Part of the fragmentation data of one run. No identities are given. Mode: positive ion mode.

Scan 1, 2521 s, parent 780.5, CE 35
over 30%: m/z 501.8
5 to 30%: m/z 224.2	283.0	456.4	500.7	502.6	517.6	518.3	519.3	520.4	570.6	595.5	607.7	609.4	621.0	625.0	663.1	688.3	697.2	744.4	762.4	780.4
up to 5%: m/z 308.2	309.6	453.3	538.5	618.6	659.2	713.5

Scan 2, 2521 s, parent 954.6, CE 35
over 30%: m/z 623.7	674.3	759.8	794.7
5 to 30%: m/z 675.3	709.4	926.1

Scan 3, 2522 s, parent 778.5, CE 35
over 30%: m/z 500.4	518.3
5 to 30%: m/z 595.5	640.4	728.0	759.3
up to 5%: m/z 318.1	457.8	464.8	477.8	597.8	690.7

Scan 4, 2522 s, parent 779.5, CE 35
over 30%: m/z 500.2	501.3	518.2
5 to 30%: m/z 342.4	478.4	519.3	596.3	622.3	638.2	719.4
up to 5%: m/z 335.3	449.0	455.2	479.3	574.1	595.5	600.5	650.4	700.2	736.1	760.5

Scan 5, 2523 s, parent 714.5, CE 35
over 30%: m/z 573.3

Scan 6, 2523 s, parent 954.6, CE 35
over 30%: m/z 675.6	697.5	865.1	884.6	936.6
5 to 30%: m/z 462.2	500.5	752.5	838.1	841.3	908.8

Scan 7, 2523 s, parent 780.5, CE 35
over 30%: m/z 396.1	421.4	454.9	473.1	500.5	501.7	502.5	520.3	526.2	530.4	595.3	608.4	618.4	697.8	719.0	749.4	756.7	762.3
5 to 30%: m/z 317.4	442.3	518.2	519.4	606.5	621.2	636.3	643.7	650.5	700.0	702.4	721.3	733.8

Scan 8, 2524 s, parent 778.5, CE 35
over 30%: m/z 500.2	518.3
5 to 30%: m/z 595.6	732.4
up to 5%: m/z 504.6	522.4	579.6	601.2

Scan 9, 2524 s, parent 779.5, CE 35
over 30%: m/z 500.4	518.3
5 to 30%: m/z 336.2	382.2	443.3	444.2	454.8	457.0	501.3	519.4	595.5	636.1	756.0
up to 5%: m/z 253.2	293.2	318.1	321.0	486.0	545.1	604.9	721.3	761.2

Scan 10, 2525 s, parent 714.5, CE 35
over 30%: m/z 573.4

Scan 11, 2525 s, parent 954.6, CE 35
over 30%: m/z 514.3	713.5	725.7	785.7	807.4	872.7	936.0
5 to 30%: m/z 309.4	387.1	613.7	674.4	676.2	697.2

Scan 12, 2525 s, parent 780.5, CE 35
over 30%: m/z 455.3	500.2	501.4	502.4	518.1	519.4
5 to 30%: m/z 425.3	452.9	498.5	520.4	524.5	527.0	572.4	582.2	595.4	596.4	599.3	608.4	615.4	623.4	626.5	638.1	639.1	663.1	697.4	702.4	730.8
up to 5%: m/z 720.7	735.2

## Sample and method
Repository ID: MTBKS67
